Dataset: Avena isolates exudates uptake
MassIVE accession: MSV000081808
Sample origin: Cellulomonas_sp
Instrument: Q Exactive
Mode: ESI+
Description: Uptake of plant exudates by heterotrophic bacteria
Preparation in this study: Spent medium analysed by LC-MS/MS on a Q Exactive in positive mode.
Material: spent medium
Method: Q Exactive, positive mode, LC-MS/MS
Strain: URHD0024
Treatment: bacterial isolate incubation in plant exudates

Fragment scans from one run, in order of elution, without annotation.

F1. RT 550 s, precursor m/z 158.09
mass | norm. int.
:--- | :---
95.0111 | 6
98.9762 | 13
112.0876 | 20
116.9727 | 50
116.9860 | 15
131.9957 | 6
134.9973 | 12
148.9623 | 7
152.9697 | 23
158.0930 | 100

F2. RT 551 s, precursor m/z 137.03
mass | norm. int.
:--- | :---
55.0190 | 87
65.0066 | 51
73.0295 | 100
74.0328 | 4
81.0710 | 5
111.0348 | 5
119.0168 | 52
120.0452 | 78
137.0265 | 8

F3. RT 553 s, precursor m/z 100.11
mass | norm. int.
:--- | :---
55.0553 | 42
56.9659 | 57
58.9549 | 3
59.0615 | 100
71.9528 | 36
83.0865 | 95
84.0456 | 4
84.0900 | 4
89.1092 | 3
100.1129 | 32

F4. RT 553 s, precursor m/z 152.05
mass | norm. int.
:--- | :---
58.0663 | 14
59.0741 | 16
69.9620 | 2
80.1126 | 2
134.0607 | 2
152.0479 | 100

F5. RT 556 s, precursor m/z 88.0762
mass | norm. int.
:--- | :---
70.0662 | 29
72.0454 | 4
72.0818 | 15
88.0767 | 100

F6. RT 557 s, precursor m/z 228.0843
mass | norm. int.
:--- | :---
60.0456 | 6
114.9622 | 9
139.0372 | 5
187.0768 | 5
228.0851 | 100

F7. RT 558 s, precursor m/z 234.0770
mass | norm. int.
:--- | :---
112.0740 | 20
144.9936 | 88
234.0779 | 100

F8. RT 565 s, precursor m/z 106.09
mass | norm. int.
:--- | :---
70.0662 | 70
88.0767 | 100
106.0871 | 80

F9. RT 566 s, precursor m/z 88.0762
mass | norm. int.
:--- | :---
70.0662 | 29
72.0453 | 3
72.0818 | 16
88.0766 | 100

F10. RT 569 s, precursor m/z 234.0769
mass | norm. int.
:--- | :---
112.0740 | 19
144.9935 | 80
234.0777 | 100

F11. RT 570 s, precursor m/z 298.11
mass | norm. int.
:--- | :---
85.0296 | 3
130.9393 | 7
136.0623 | 100
167.0549 | 7
187.0017 | 15
239.0879 | 8
256.9648 | 3
274.9758 | 14
292.9871 | 8

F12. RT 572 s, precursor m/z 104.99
mass | norm. int.
:--- | :---
70.0662 | 71
88.0767 | 100

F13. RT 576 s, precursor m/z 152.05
mass | norm. int.
:--- | :---
58.0663 | 18
59.0740 | 19
65.9798 | 2
89.0602 | 2
122.9983 | 2
134.0605 | 5
152.0478 | 100

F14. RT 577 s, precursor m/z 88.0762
mass | norm. int.
:--- | :---
70.0662 | 32
72.0454 | 4
72.0818 | 13
88.0766 | 100

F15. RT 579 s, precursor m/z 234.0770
mass | norm. int.
:--- | :---
103.0398 | 6
112.0741 | 22
144.9935 | 96
234.0779 | 100

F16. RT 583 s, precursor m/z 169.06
mass | norm. int.
:--- | :---
86.0278 | 6
126.0535 | 26
152.0333 | 8
152.0710 | 33
169.0592 | 100

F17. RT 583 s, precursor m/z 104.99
mass | norm. int.
:--- | :---
58.0663 | 4
60.0455 | 33
70.0662 | 65
88.0404 | 5
88.0767 | 100

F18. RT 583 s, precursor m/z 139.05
mass | norm. int.
:--- | :---
56.9659 | 9
71.9527 | 5
74.0974 | 4
98.9763 | 86
116.9867 | 100
121.0404 | 33
134.9971 | 83
139.0509 | 20

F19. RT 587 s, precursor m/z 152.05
mass | norm. int.
:--- | :---
58.0663 | 11
59.0741 | 18
107.0500 | 2
134.0608 | 3
135.0444 | 8
152.0479 | 100

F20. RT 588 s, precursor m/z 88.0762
mass | norm. int.
:--- | :---
70.0662 | 30
72.0454 | 4
72.0818 | 12
88.0767 | 100

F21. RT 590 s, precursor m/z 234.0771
mass | norm. int.
:--- | :---
112.0742 | 23
144.9936 | 90
234.0779 | 100

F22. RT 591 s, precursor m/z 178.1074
mass | norm. int.
:--- | :---
88.0224 | 13
88.0765 | 4
114.0921 | 11
132.1025 | 78
149.0243 | 7
160.0977 | 6
178.1081 | 100

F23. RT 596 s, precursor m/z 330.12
mass | norm. int.
:--- | :---
84.0820 | 7
98.9850 | 16
103.0399 | 13
152.0688 | 12
174.9928 | 6
176.9895 | 5
201.0376 | 5
266.1325 | 14
312.1375 | 8
330.1170 | 100

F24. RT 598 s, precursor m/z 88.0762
mass | norm. int.
:--- | :---
70.0662 | 29
72.0454 | 4
72.0818 | 10
88.0766 | 100

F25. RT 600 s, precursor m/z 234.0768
mass | norm. int.
:--- | :---
112.0740 | 26
144.9935 | 96
234.0778 | 100

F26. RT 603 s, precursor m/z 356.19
mass | norm. int.
:--- | :---
103.0399 | 15
103.0766 | 12
147.9830 | 8
265.1299 | 31
297.0933 | 100
298.0960 | 33
311.1363 | 14
338.1276 | 11
356.1899 | 80

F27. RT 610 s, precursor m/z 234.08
mass | norm. int.
:--- | :---
112.0741 | 20
144.9935 | 71
234.0779 | 100

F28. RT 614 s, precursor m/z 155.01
mass | norm. int.
:--- | :---
57.0346 | 12
98.9850 | 100
155.0109 | 19

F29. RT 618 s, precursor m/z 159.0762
mass | norm. int.
:--- | :---
70.0298 | 8
70.0662 | 30
76.9289 | 25
100.0766 | 9
102.0557 | 15
113.0713 | 25
114.0556 | 62
131.0820 | 100
142.0504 | 24
159.0771 | 26

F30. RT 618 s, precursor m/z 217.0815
mass | norm. int.
:--- | :---
60.0454 | 13
84.0454 | 40
106.0506 | 100
126.0554 | 9
153.0664 | 10
155.0704 | 13
171.0771 | 14
173.0823 | 12
199.0720 | 18
217.0829 | 24

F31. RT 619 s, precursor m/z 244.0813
mass | norm. int.
:--- | :---
84.0454 | 12
97.0292 | 32
130.0505 | 100
131.0536 | 3
142.0505 | 5
180.0663 | 22
208.0611 | 5
226.0718 | 59
227.1341 | 4
244.0829 | 15

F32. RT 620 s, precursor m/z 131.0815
mass | norm. int.
:--- | :---
56.0506 | 24
58.0663 | 15
60.0455 | 14
72.0692 | 15
84.0454 | 48
85.0292 | 10
85.0770 | 28
88.0402 | 19
102.0557 | 74
131.0819 | 100

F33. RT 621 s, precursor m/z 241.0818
mass | norm. int.
:--- | :---
84.0453 | 100
85.0657 | 22
129.0663 | 8
130.0505 | 39
195.0775 | 7
223.0715 | 9
224.0755 | 5
241.0826 | 36

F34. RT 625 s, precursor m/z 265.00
mass | norm. int.
:--- | :---
103.0398 | 4
223.9777 | 45
241.9883 | 100
256.0041 | 32

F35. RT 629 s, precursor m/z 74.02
mass | norm. int.
:--- | :---
56.0506 | 100
57.0343 | 41

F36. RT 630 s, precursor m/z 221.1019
mass | norm. int.
:--- | :---
59.0503 | 29
87.0450 | 28
99.0448 | 4
103.0399 | 100
103.0762 | 39
119.0710 | 5
147.0658 | 4

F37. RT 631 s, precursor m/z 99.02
mass | norm. int.
:--- | :---
55.0555 | 20
56.0506 | 4
56.9659 | 100
69.0346 | 4
71.9529 | 54
72.0455 | 11
83.0866 | 49

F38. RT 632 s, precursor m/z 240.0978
mass | norm. int.
:--- | :---
60.0456 | 9
89.0607 | 2
95.0614 | 9
166.0983 | 8
194.0931 | 61
195.0974 | 2
196.1091 | 9
212.1041 | 15
222.0887 | 8
240.0993 | 100

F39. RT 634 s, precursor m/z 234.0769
mass | norm. int.
:--- | :---
104.0714 | 3
112.0741 | 19
144.9936 | 86
160.9934 | 3
234.0778 | 100

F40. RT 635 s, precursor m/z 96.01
mass | norm. int.
:--- | :---
67.0551 | 21
68.0506 | 100

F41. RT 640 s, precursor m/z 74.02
mass | norm. int.
:--- | :---
56.0506 | 100

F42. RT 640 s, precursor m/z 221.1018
mass | norm. int.
:--- | :---
59.0503 | 27
87.0450 | 30
103.0398 | 100
103.0761 | 42
119.0710 | 7
147.0657 | 4
163.0973 | 4

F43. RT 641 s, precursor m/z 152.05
mass | norm. int.
:--- | :---
58.0662 | 12
59.0741 | 18
89.0604 | 2
125.8703 | 1
134.0608 | 2
139.9035 | 2
152.0478 | 100

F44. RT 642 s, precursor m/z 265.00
mass | norm. int.
:--- | :---
63.8877 | 3
99.9466 | 3
103.0391 | 5
115.9464 | 4
223.9772 | 48
241.9883 | 100
256.0032 | 27

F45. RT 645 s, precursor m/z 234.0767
mass | norm. int.
:--- | :---
112.0740 | 21
144.9935 | 92
174.0770 | 15
216.0871 | 7
234.0776 | 100

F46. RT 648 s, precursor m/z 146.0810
mass | norm. int.
:--- | :---
55.0552 | 6
60.0455 | 13
70.0298 | 18
72.0817 | 9
82.0661 | 57
88.0401 | 6
100.0401 | 26
100.0765 | 41
128.0713 | 31
146.0817 | 100

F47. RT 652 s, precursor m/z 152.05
mass | norm. int.
:--- | :---
51.9713 | 1
54.9092 | 1
58.0663 | 12
59.0740 | 19
107.0870 | 1
107.9314 | 1
134.0605 | 1
152.0477 | 100

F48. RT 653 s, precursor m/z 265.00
mass | norm. int.
:--- | :---
196.9660 | 4
208.0197 | 6
223.9776 | 36
241.9880 | 100
256.0041 | 28
256.0279 | 4

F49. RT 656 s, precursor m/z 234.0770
mass | norm. int.
:--- | :---
91.0550 | 7
112.0741 | 23
144.9935 | 98
174.0766 | 45
175.0801 | 4
234.0776 | 100

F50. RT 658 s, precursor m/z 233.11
mass | norm. int.
:--- | :---
112.0742 | 11
144.9935 | 47
174.0768 | 100

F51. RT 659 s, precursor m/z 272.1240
mass | norm. int.
:--- | :---
87.9563 | 2
157.0970 | 3
212.8743 | 2
254.1154 | 4
255.0988 | 14
272.1259 | 100

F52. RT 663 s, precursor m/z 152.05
mass | norm. int.
:--- | :---
58.0662 | 11
59.0740 | 20
71.0778 | 1
89.0904 | 2
107.0859 | 2
108.9076 | 1
109.9783 | 1
134.0604 | 3
152.0478 | 100

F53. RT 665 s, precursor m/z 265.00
mass | norm. int.
:--- | :---
140.9486 | 3
223.9777 | 45
241.9883 | 100
250.1386 | 3
256.0042 | 36

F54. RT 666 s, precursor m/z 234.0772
mass | norm. int.
:--- | :---
112.0741 | 23
144.9936 | 82
174.0768 | 69
175.0799 | 10
234.0778 | 100

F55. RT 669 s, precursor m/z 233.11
mass | norm. int.
:--- | :---
112.0740 | 9
132.0662 | 5
144.9935 | 47
174.0768 | 100
233.1138 | 15

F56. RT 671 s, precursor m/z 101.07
mass | norm. int.
:--- | :---
55.0554 | 13
56.0507 | 3
58.0663 | 3
59.0615 | 100
74.0975 | 10
83.0865 | 28

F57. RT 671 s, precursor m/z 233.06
mass | norm. int.
:--- | :---
112.0739 | 13
132.0661 | 5
144.9934 | 44
174.0768 | 100
175.0805 | 5
233.0638 | 41

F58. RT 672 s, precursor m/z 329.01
mass | norm. int.
:--- | :---
98.9850 | 100
104.9930 | 4
174.9931 | 30
176.9896 | 15
250.9997 | 3
252.9991 | 6

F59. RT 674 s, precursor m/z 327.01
mass | norm. int.
:--- | :---
98.9850 | 100
174.9928 | 45
227.1031 | 5
251.0007 | 19

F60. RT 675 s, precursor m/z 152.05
mass | norm. int.
:--- | :---
58.0662 | 15
59.0741 | 15
64.0225 | 1
89.0605 | 2
101.0480 | 1
134.0604 | 3
152.0478 | 100

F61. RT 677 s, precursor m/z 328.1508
mass | norm. int.
:--- | :---
98.9850 | 23
114.0558 | 9
174.9930 | 9
183.1138 | 4
185.0928 | 3
210.1249 | 5
227.1035 | 56
228.1069 | 4
286.1397 | 4
328.1514 | 100

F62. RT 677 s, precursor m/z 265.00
mass | norm. int.
:--- | :---
104.9928 | 3
188.2251 | 3
212.8857 | 3
223.9772 | 43
241.9886 | 100
256.0041 | 32

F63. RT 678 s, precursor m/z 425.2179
mass | norm. int.
:--- | :---
173.1343 | 7
201.1274 | 7
219.1394 | 6
325.1802 | 31
343.1912 | 41
361.2012 | 22
371.1855 | 29
389.1963 | 27
407.2071 | 30
425.2187 | 100

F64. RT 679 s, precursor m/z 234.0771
mass | norm. int.
:--- | :---
112.0739 | 25
144.9935 | 98
174.0766 | 21
234.0782 | 100

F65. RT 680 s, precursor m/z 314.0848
mass | norm. int.
:--- | :---
86.1067 | 1
91.0552 | 15
92.0583 | 1
149.0242 | 7
224.0554 | 2
237.7469 | 1
296.0753 | 29
297.0785 | 1
314.0858 | 100

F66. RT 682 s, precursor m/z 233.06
mass | norm. int.
:--- | :---
112.0741 | 17
144.9935 | 56
174.0768 | 27
233.0639 | 100

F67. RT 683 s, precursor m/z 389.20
mass | norm. int.
:--- | :---
101.0608 | 6
224.2312 | 6
307.1703 | 18
325.1811 | 78
326.1840 | 9
343.1910 | 9
353.1750 | 20
371.1870 | 98
372.1891 | 10
389.1970 | 100

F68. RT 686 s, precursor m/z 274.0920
mass | norm. int.
:--- | :---
97.0293 | 62
130.0505 | 100
142.0505 | 22
226.0717 | 24
230.0796 | 9
233.0636 | 17
234.0781 | 18
238.0718 | 97
256.0826 | 45
274.0956 | 34

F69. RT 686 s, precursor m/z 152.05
mass | norm. int.
:--- | :---
58.0663 | 14
59.0740 | 19
71.9756 | 1
124.0762 | 2
134.0609 | 3
152.0478 | 100

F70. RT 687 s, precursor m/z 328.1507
mass | norm. int.
:--- | :---
98.9849 | 20
114.0557 | 8
174.9927 | 9
185.0930 | 3
196.0726 | 5
210.1246 | 5
227.1034 | 62
228.1062 | 3
286.1405 | 4
328.1514 | 100

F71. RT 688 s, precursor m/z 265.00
mass | norm. int.
:--- | :---
223.9774 | 34
241.9883 | 100
256.0038 | 28

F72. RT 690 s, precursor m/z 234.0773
mass | norm. int.
:--- | :---
112.0740 | 20
144.9936 | 88
174.0772 | 5
234.0781 | 100

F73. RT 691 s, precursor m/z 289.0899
mass | norm. int.
:--- | :---
126.0668 | 22
127.0703 | 2
154.0498 | 2
186.1131 | 16
186.7937 | 1
187.1163 | 1
211.0520 | 1
264.7776 | 1
289.0887 | 100

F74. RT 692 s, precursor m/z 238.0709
mass | norm. int.
:--- | :---
91.0551 | 5
97.0288 | 6
109.0292 | 36
130.0508 | 4
154.0504 | 17
164.0711 | 20
174.0552 | 6
192.0661 | 66
210.0768 | 7
238.0717 | 100

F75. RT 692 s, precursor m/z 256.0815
mass | norm. int.
:--- | :---
97.0292 | 100
114.0557 | 5
127.0395 | 10
130.0504 | 15
142.0509 | 17
180.0667 | 3
226.0705 | 18
238.0714 | 17
256.0814 | 24

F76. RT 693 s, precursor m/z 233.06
mass | norm. int.
:--- | :---
112.0739 | 22
144.9935 | 100
174.0767 | 19
233.0636 | 85

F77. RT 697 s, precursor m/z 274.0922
mass | norm. int.
:--- | :---
97.0292 | 40
127.0397 | 7
130.0503 | 100
142.0504 | 22
192.0658 | 15
226.0715 | 32
234.0776 | 4
238.0715 | 84
256.0821 | 47
274.0928 | 20

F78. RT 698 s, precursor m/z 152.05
mass | norm. int.
:--- | :---
50.9921 | 1
54.9717 | 1
58.0662 | 12
59.0740 | 20
134.0608 | 2
136.8792 | 1
152.0478 | 100

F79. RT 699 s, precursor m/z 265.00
mass | norm. int.
:--- | :---
175.0394 | 3
223.9777 | 41
241.9880 | 100
248.1400 | 4
256.0038 | 32

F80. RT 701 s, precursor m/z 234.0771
mass | norm. int.
:--- | :---
112.0740 | 21
144.9934 | 96
234.0778 | 100

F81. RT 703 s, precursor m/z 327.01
mass | norm. int.
:--- | :---
98.9849 | 100
174.9925 | 47
251.0005 | 13

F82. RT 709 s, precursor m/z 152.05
mass | norm. int.
:--- | :---
58.0663 | 13
59.0740 | 15
133.1031 | 1
134.0604 | 2
134.0844 | 1
152.0477 | 100

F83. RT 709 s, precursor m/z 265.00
mass | norm. int.
:--- | :---
122.1390 | 3
223.9776 | 38
241.9880 | 100
256.0038 | 28

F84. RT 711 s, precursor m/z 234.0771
mass | norm. int.
:--- | :---
112.0739 | 23
144.9934 | 90
234.0777 | 100

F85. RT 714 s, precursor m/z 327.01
mass | norm. int.
:--- | :---
98.9849 | 100
174.9928 | 55
251.0008 | 16

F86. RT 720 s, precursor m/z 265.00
mass | norm. int.
:--- | :---
149.0228 | 4
175.0399 | 3
214.9772 | 4
223.9773 | 51
241.9882 | 100
246.0796 | 4
256.0034 | 33

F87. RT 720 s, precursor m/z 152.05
mass | norm. int.
:--- | :---
58.0662 | 16
59.0740 | 23
134.0604 | 2
141.8446 | 2
152.0477 | 100

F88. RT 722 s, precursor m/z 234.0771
mass | norm. int.
:--- | :---
112.0739 | 22
144.9934 | 90
234.0777 | 100

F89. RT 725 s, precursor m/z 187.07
mass | norm. int.
:--- | :---
83.0863 | 9
88.0224 | 69
104.9931 | 6
130.9387 | 4
142.0691 | 2
187.0719 | 100

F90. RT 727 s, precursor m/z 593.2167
mass | norm. int.
:--- | :---
82.9989 | 2
161.1756 | 2
226.0701 | 2
244.0803 | 2
346.1140 | 4
429.1496 | 10
447.1598 | 33
448.1616 | 2
459.8591 | 2
593.2180 | 100

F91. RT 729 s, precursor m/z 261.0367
mass | norm. int.
:--- | :---
71.0865 | 7
90.9381 | 6
133.0177 | 12
149.0237 | 55
191.0596 | 8
261.0378 | 100

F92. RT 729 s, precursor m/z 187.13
mass | norm. int.
:--- | :---
83.0864 | 12
88.0224 | 85
104.9930 | 6
130.9389 | 3
142.0686 | 6
187.1269 | 100

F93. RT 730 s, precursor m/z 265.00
mass | norm. int.
:--- | :---
97.9086 | 3
130.0509 | 3
195.7849 | 3
223.9780 | 45
241.9642 | 5
241.9884 | 100
246.0811 | 5
256.0038 | 31

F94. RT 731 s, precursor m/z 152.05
mass | norm. int.
:--- | :---
53.9895 | 1
58.0663 | 14
59.0741 | 19
124.0758 | 1
152.0477 | 100

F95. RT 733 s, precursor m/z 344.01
mass | norm. int.
:--- | :---
70.9429 | 4
88.9534 | 4
112.1002 | 27
112.9407 | 11
130.9509 | 9
172.0138 | 5
228.0041 | 10
241.0113 | 4
300.0253 | 100
302.0198 | 16

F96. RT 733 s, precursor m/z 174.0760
mass | norm. int.
:--- | :---
86.0609 | 5
98.9850 | 16
114.0557 | 100
128.0712 | 41
158.0813 | 14
174.0765 | 51

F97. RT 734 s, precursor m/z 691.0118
mass | norm. int.
:--- | :---
113.1077 | 25
141.1022 | 52
185.0925 | 60
203.1033 | 39
302.0207 | 66
346.0107 | 100
347.0168 | 48
603.0333 | 60
647.0200 | 96
691.0062 | 31

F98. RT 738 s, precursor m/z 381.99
mass | norm. int.
:--- | :---
102.0559 | 5
112.1003 | 20
114.9361 | 15
132.9469 | 5
202.0038 | 5
243.0068 | 7
273.0588 | 18
302.0208 | 100
346.0110 | 79
377.2606 | 5

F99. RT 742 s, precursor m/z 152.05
mass | norm. int.
:--- | :---
50.0038 | 1
58.0662 | 14
59.0741 | 20
69.9984 | 1
134.0603 | 2
152.0477 | 100

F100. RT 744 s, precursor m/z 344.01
mass | norm. int.
:--- | :---
62.0611 | 5
69.9351 | 4
88.9533 | 4
112.1001 | 35
112.9406 | 8
172.0135 | 5
241.0110 | 5
286.1618 | 4
300.0251 | 100
302.0184 | 7
